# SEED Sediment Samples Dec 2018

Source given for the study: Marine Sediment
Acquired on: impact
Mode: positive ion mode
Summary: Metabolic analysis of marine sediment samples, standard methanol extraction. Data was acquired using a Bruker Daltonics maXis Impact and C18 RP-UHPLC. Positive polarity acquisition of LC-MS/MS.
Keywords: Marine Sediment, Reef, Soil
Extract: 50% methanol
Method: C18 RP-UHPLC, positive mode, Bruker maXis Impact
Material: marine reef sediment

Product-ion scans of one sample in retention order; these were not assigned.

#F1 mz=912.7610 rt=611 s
'90.9761': 350
'158.9601': 466
'159.9633': 116
'174.9504': 89
'200.9483': 712
'216.9174': 318
'226.9475': 999
'310.9279': 100
'336.9206': 516
'362.9245': 89
'363.9212': 79
'368.8784': 153
'370.8738': 83
'378.9044': 168
'404.9102': 248
'430.9055': 150
'436.8615': 169
'446.8890': 168
'472.8954': 150
'504.8543': 79
'540.8750': 107
'572.8329': 129
'574.8473': 81
'640.8196': 140
'750.7825': 77
'772.4491': 171
'772.9607': 142
'881.5689': 82

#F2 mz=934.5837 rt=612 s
'90.9758': 79
'158.9609': 254
'200.9487': 274
'216.9197': 157
'226.9472': 999
'227.9555': 48
'294.9339': 139
'310.9265': 50
'320.8611': 106
'326.8912': 164
'336.9207': 147
'352.8879': 48
'362.9185': 135
'378.9049': 67
'386.8432': 48
'388.8469': 47
'394.8827': 91
'410.8556': 46
'430.9047': 162
'456.8282': 118
'462.8595': 78
'472.8936': 103
'498.8966': 59
'524.8118': 117
'530.8452': 79
'592.8047': 79
'598.8297': 82
'794.4715': 54
'794.9694': 87
'868.5391': 87
'869.0476': 75
'903.5731': 66
'931.6202': 73
'932.1469': 80
'932.6318': 61
'934.5826': 964

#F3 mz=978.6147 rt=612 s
'90.9750': 106
'158.9622': 194
'200.9491': 301
'216.9197': 87
'218.9158': 49
'226.9474': 999
'227.9510': 50
'228.9519': 57
'294.9334': 125
'310.9174': 51
'320.8640': 57
'336.9219': 142
'352.8974': 50
'362.9217': 217
'368.8790': 75
'378.9123': 64
'404.9075': 154
'410.8463': 86
'430.9021': 199
'431.9074': 53
'436.8656': 59
'446.9009': 61
'472.9028': 110
'498.8894': 118
'504.8510': 136
'506.8406': 50
'514.8787': 64
'540.8785': 48
'572.8446': 137
'574.8360': 55
'640.8274': 112
'912.5626': 93
'913.0864': 49
'948.0964': 76
'975.6171': 83
'978.6154': 390

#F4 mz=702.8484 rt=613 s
'90.9745': 61
'158.9609': 231
'200.9482': 122
'216.9192': 24
'226.9474': 999
'227.9522': 45
'294.8597': 27
'294.9339': 35
'336.9221': 31
'362.9196': 109
'699.4584': 36
'699.9533': 44
'700.4571': 28
'700.9686': 23

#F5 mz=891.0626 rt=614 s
'90.9774': 132
'156.9846': 57
'158.9606': 253
'174.9505': 57
'200.9467': 164
'216.9188': 361
'218.9165': 134
'226.9489': 999
'227.9484': 56
'294.9335': 84
'336.9175': 180
'352.8896': 240
'354.8902': 48
'362.9206': 187
'378.9133': 49
'410.8600': 55
'412.8392': 66
'420.8790': 135
'422.8702': 114
'430.9066': 129
'446.8913': 50
'480.8493': 71
'488.8640': 76
'548.8247': 55
'556.8535': 75
'750.4500': 78
'750.9422': 73
'824.5314': 63
'860.5444': 87
'891.0644': 749

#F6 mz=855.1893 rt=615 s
'90.9751': 43
'158.9604': 246
'200.9479': 216
'216.9184': 211
'226.9469': 623
'227.9529': 57
'242.9359': 85
'294.9294': 44
'310.9260': 214
'320.8587': 44
'336.9245': 119
'352.8916': 89
'362.9242': 46
'378.8203': 38
'378.9096': 297
'384.8497': 44
'388.8370': 34
'394.8698': 47
'420.8737': 55
'446.8063': 34
'446.8969': 195
'447.8974': 37
'452.8398': 34
'504.8545': 37
'514.7827': 34
'514.8808': 198
'582.8700': 95
'824.5185': 127
'852.5089': 40
'853.2136': 48
'853.5284': 52
'853.5680': 62
'855.1930': 999

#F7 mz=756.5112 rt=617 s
'90.9744': 98
'135.0007': 38
'158.9604': 292
'200.9475': 121
'216.9178': 617
'218.9153': 138
'226.9472': 999
'227.9554': 41
'284.9152': 45
'294.9307': 58
'352.8917': 315
'362.9213': 140
'412.8427': 47
'420.8774': 132
'430.9023': 93
'488.8687': 47
'614.8419': 38
'753.4731': 38
'754.4968': 50
'756.5172': 907

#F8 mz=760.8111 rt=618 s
'90.9742': 67
'158.9606': 223
'200.9493': 91
'216.9190': 469
'217.9214': 33
'218.9154': 142
'226.9473': 999
'227.9508': 26
'284.9084': 50
'336.9205': 61
'352.8935': 199
'353.8940': 20
'354.8871': 64
'362.9174': 95
'410.8634': 22
'420.8772': 145
'421.8770': 23
'422.8748': 43
'430.9108': 39
'488.8596': 28
'556.8514': 30
'757.0065': 103
'757.5251': 124
'758.0168': 53
'758.4824': 67

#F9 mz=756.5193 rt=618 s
'90.9765': 51
'158.9616': 262
'200.9478': 83
'216.9198': 513
'218.9158': 117
'226.9482': 999
'227.9505': 36
'284.9097': 56
'336.9229': 46
'352.8913': 221
'362.9203': 77
'394.8728': 34
'420.8799': 82
'712.3762': 34
'753.4982': 68
'753.9855': 48
'754.4918': 34
'756.5168': 556

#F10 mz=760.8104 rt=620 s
'90.9759': 68
'158.9615': 200
'200.9480': 151
'216.9187': 426
'218.9170': 161
'226.9476': 999
'227.9496': 42
'228.9520': 25
'284.9030': 50
'294.9342': 60
'336.9234': 39
'352.8899': 199
'354.8973': 59
'362.8472': 25
'362.9201': 122
'404.9055': 22
'420.8766': 147
'421.8828': 28
'422.8728': 63
'430.9087': 71
'488.7732': 22
'488.8654': 25
'757.0195': 51
'757.5264': 116
'758.0214': 48
'758.5133': 32
'759.0037': 28

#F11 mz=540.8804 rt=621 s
'64.9771': 65
'90.9747': 27
'158.9615': 80
'200.9488': 999
'208.8902': 30
'216.9183': 33
'218.9142': 32
'226.9466': 63
'256.2598': 112
'257.2634': 30
'283.2578': 74
'284.2879': 111
'302.2992': 36
'311.2898': 143
'312.2932': 25
'336.9213': 64
'538.3354': 29

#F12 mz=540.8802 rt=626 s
'64.9777': 120
'158.9616': 46
'200.9488': 999
'201.9499': 50
'208.8852': 30
'216.9184': 23
'226.9489': 65
'256.2593': 211
'257.2623': 39
'283.2593': 54
'284.2878': 72
'311.2870': 108
'312.2943': 38
'336.9191': 83
'539.3512': 23

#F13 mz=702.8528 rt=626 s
'90.9755': 62
'158.9611': 351
'200.9489': 117
'216.9197': 49
'226.9479': 999
'227.9511': 59
'243.9348': 20
'294.9343': 61
'362.9199': 119
'430.9047': 71
'559.3359': 151
'559.8357': 176
'560.3362': 71
'699.4527': 654
'699.9556': 818
'700.4564': 407
'700.9603': 130

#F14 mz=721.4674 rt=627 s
'90.9766': 40
'158.9615': 179
'174.9506': 116
'200.9478': 229
'216.9194': 279
'218.9143': 52
'226.9473': 445
'242.9366': 107
'243.9371': 45
'294.9295': 44
'310.8335': 43
'310.9225': 138
'336.9194': 56
'352.8931': 44
'378.9049': 98
'388.8484': 37
'581.3467': 260
'581.8571': 132
'582.3476': 59
'685.4331': 88
'718.5336': 36
'719.4888': 56
'721.4651': 999

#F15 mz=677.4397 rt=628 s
'64.9733': 24
'90.9764': 72
'132.9848': 36
'158.9592': 80
'200.9486': 999
'201.9522': 38
'216.9202': 144
'218.9126': 45
'226.9487': 217
'268.9396': 36
'274.8800': 22
'336.9194': 267
'352.8896': 26
'404.9134': 36
'462.8553': 26
'472.8939': 29
'537.3252': 177
'537.8171': 32
'538.3282': 75
'677.4390': 688

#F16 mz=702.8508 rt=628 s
'90.9752': 90
'158.9618': 286
'200.9488': 54
'216.9183': 31
'226.9475': 999
'227.9522': 67
'228.9505': 20
'294.9333': 53
'362.9198': 137
'430.9094': 41
'559.3320': 23
'559.8442': 23
'699.4506': 146
'699.9521': 122
'700.4583': 104
'700.9598': 32

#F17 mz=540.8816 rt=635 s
'64.9766': 59
'80.9482': 23
'90.9754': 23
'158.9620': 56
'200.9486': 999
'216.9160': 31
'226.9466': 39
'256.2613': 148
'283.2552': 40
'284.2941': 45
'311.2906': 122
'312.2936': 28
'336.9203': 31

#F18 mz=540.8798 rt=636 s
'64.9763': 50
'90.9771': 45
'132.9877': 22
'134.9985': 43
'158.9635': 106
'200.9492': 999
'226.9487': 68
'256.2569': 73
'257.2646': 41
'282.2737': 49
'283.2588': 54
'284.2876': 38
'311.2894': 127
'312.2885': 29
'336.9220': 68
'538.3309': 49

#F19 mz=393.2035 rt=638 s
'90.9757': 102
'158.9605': 78
'165.0541': 32
'226.9428': 42
'391.1895': 58
'393.2023': 999

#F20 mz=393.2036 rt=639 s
'90.9770': 127
'158.9621': 64
'226.9484': 74
'393.2027': 999

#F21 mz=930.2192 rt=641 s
'90.9754': 153
'158.9603': 247
'200.9492': 275
'216.9223': 210
'218.9163': 50
'226.9474': 999
'227.9484': 68
'284.9090': 82
'294.9337': 51
'336.9241': 186
'352.8904': 252
'354.8882': 47
'362.9208': 280
'384.8509': 87
'394.8790': 100
'396.8737': 47
'404.9083': 88
'420.8806': 349
'422.8775': 142
'430.9086': 132
'452.8370': 81
'462.8640': 80
'488.8681': 89
'498.8929': 55
'524.8135': 53
'624.8438': 50
'726.7724': 59
'892.5663': 50
'930.2137': 508

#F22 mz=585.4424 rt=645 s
'90.9759': 240
'158.9613': 330
'200.9489': 326
'216.9187': 233
'226.9447': 240
'243.9347': 78
'248.8818': 87
'529.3760': 84
'582.3944': 119
'583.2842': 63
'583.3772': 102
'583.8755': 94
'585.4385': 999

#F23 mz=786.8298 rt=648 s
'80.9456': 58
'90.9758': 94
'158.9628': 281
'174.9524': 94
'200.9497': 298
'216.9199': 224
'218.9188': 144
'226.9485': 999
'242.9357': 131
'243.9401': 96
'268.9410': 67
'294.9398': 114
'310.9257': 224
'320.8588': 55
'336.9287': 96
'362.9251': 89
'378.9120': 94
'404.9115': 53
'412.8516': 58
'420.8767': 66
'430.9069': 56
'446.8962': 125
'447.8986': 61
'472.8985': 55
'784.4828': 89

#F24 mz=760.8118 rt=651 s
'90.9766': 92
'158.9615': 228
'200.9484': 107
'216.9186': 476
'217.9203': 20
'218.9177': 201
'226.9483': 999
'227.9533': 29
'284.9084': 43
'294.9332': 62
'352.8921': 265
'354.8887': 61
'362.9200': 118
'412.8448': 21
'420.8767': 233
'421.8857': 22
'422.8784': 63
'430.9083': 63
'488.8671': 22
'758.5475': 23

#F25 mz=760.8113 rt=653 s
'90.9752': 69
'158.9617': 225
'200.9484': 74
'216.9191': 454
'218.9165': 187
'219.9178': 34
'226.9485': 999
'227.9528': 23
'286.9017': 29
'294.9323': 56
'336.9208': 21
'352.8914': 223
'354.8906': 84
'362.9207': 144
'420.8788': 147
'421.8829': 23
'422.8782': 47
'430.9111': 24
'488.8627': 59
'723.4907': 22

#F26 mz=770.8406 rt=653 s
'90.9747': 64
'158.9617': 149
'200.9499': 75
'216.9207': 42
'226.9481': 999
'227.9523': 79
'294.9351': 80
'362.9213': 225
'430.9047': 153
'498.8944': 23
'749.8174': 21
'767.5037': 24

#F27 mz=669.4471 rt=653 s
'90.9754': 213
'158.9611': 508
'159.9704': 48
'190.9192': 102
'200.9493': 503
'216.9196': 142
'226.9477': 999
'227.9516': 128
'283.2560': 37
'311.2908': 180
'326.8903': 74
'336.9171': 41
'362.9190': 55
'665.9426': 100
'666.4337': 87
'666.6366': 55
'667.3964': 53
'667.7742': 37
'669.4461': 692

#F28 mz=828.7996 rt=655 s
'90.9772': 58
'158.9619': 186
'200.9521': 49
'216.9200': 381
'218.9177': 102
'226.9486': 999
'227.9516': 56
'284.9064': 34
'294.9306': 92
'336.9213': 26
'352.8927': 246
'354.8898': 138
'362.9207': 173
'368.8885': 25
'420.8802': 269
'422.8731': 71
'430.9079': 110
'488.8650': 97
'498.9039': 26
'556.8466': 22
'825.5275': 22

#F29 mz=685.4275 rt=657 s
'90.9772': 7
'158.9612': 39
'200.9490': 9
'206.8915': 6
'216.9203': 75
'218.9164': 23
'226.9486': 59
'336.9250': 6
'342.8643': 5
'344.8597': 6
'352.8952': 7
'410.8498': 8
'685.4279': 999

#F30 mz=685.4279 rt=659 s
'216.9204': 6
'226.9488': 8
'685.4277': 999

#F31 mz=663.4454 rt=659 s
'90.9761': 54
'136.0616': 26
'158.9622': 147
'190.9258': 22
'200.9494': 82
'216.9192': 36
'226.9477': 181
'311.2886': 81
'383.1418': 61
'384.1411': 29
'439.1999': 330
'440.2009': 102
'495.2604': 999
'496.2651': 393
'497.2658': 63
'551.3217': 716
'552.3263': 268
'553.3359': 32
'607.3840': 328
'608.3885': 156
'609.3862': 36
'663.4428': 133

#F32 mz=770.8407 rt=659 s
'90.9753': 42
'109.0759': 23
'158.9628': 194
'200.9487': 75
'216.9178': 27
'226.9484': 999
'227.9513': 38
'294.9332': 59
'336.9227': 22
'362.9213': 227
'363.9272': 22
'430.9059': 147
'498.8927': 35
'768.5240': 21

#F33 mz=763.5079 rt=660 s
'90.9759': 61
'101.0697': 329
'102.0745': 25
'158.9622': 202
'200.9504': 77
'216.9197': 377
'218.9161': 174
'226.9486': 999
'228.9542': 28
'284.9041': 29
'294.9367': 38
'352.8933': 216
'354.8891': 49
'362.9199': 106
'420.8779': 118
'422.8785': 38
'430.9070': 52

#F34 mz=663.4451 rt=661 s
'90.9753': 124
'136.0608': 118
'158.9612': 398
'190.9184': 60
'200.9484': 287
'216.9176': 148
'218.9168': 92
'226.9493': 999
'252.9633': 62
'294.9408': 53
'311.2919': 200
'326.8934': 73
'352.8938': 76
'362.9196': 75
'383.1428': 45
'384.1404': 66
'439.1986': 226
'495.2620': 563
'496.2632': 279
'497.2727': 75
'551.3203': 266
'552.3234': 151
'607.3828': 369
'608.3889': 91
'609.3864': 49
'660.5599': 53
'661.4594': 47
'663.4357': 260

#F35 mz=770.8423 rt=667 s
'90.9757': 60
'158.9616': 142
'200.9495': 30
'216.9190': 26
'226.9490': 999
'227.9516': 43
'228.9488': 23
'294.9373': 86
'362.9216': 201
'430.9101': 82

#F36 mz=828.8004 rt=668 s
'90.9758': 67
'158.9624': 241
'200.9500': 74
'216.9205': 474
'218.9173': 152
'226.9478': 999
'227.9538': 80
'284.9086': 41
'294.9378': 134
'336.9224': 44
'352.8942': 300
'353.9045': 21
'354.8896': 116
'362.9211': 317
'420.8793': 270
'421.8912': 23
'422.8714': 53
'430.9115': 103
'431.9196': 22
'488.8661': 55
'498.8958': 22
'556.8510': 58
'826.5694': 84
'827.0696': 115

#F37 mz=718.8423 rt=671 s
'90.9768': 81
'158.9632': 350
'174.9485': 127
'200.9497': 291
'208.8885': 54
'216.9204': 221
'218.9263': 69
'226.9498': 999
'242.9384': 93
'243.9395': 157
'336.9251': 99
'378.9106': 103
'430.9072': 60
'472.8977': 64
'715.4664': 60
'715.8066': 64
'715.9661': 54

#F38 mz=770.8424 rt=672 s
'90.9748': 52
'158.9617': 193
'200.9532': 28
'216.9195': 22
'226.9485': 999
'227.9533': 28
'294.9357': 75
'362.9216': 220
'430.9085': 139

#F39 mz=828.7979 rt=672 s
'90.9756': 68
'158.9615': 210
'200.9484': 56
'216.9196': 361
'218.9184': 119
'226.9492': 999
'227.9520': 53
'284.9077': 24
'286.9055': 38
'294.9378': 125
'336.9245': 54
'352.8919': 297
'353.9073': 21
'354.8902': 91
'362.9224': 173
'404.9124': 34
'420.8805': 254
'421.8911': 22
'422.8771': 94
'430.9105': 101
'472.9002': 36
'488.8654': 55
'490.8629': 30
'556.8527': 33
'624.8387': 21
'826.5532': 44

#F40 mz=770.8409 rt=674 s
'90.9762': 51
'158.9611': 207
'226.9494': 999
'227.9507': 29
'294.9360': 70
'362.9230': 220
'430.9069': 127
'498.8976': 25
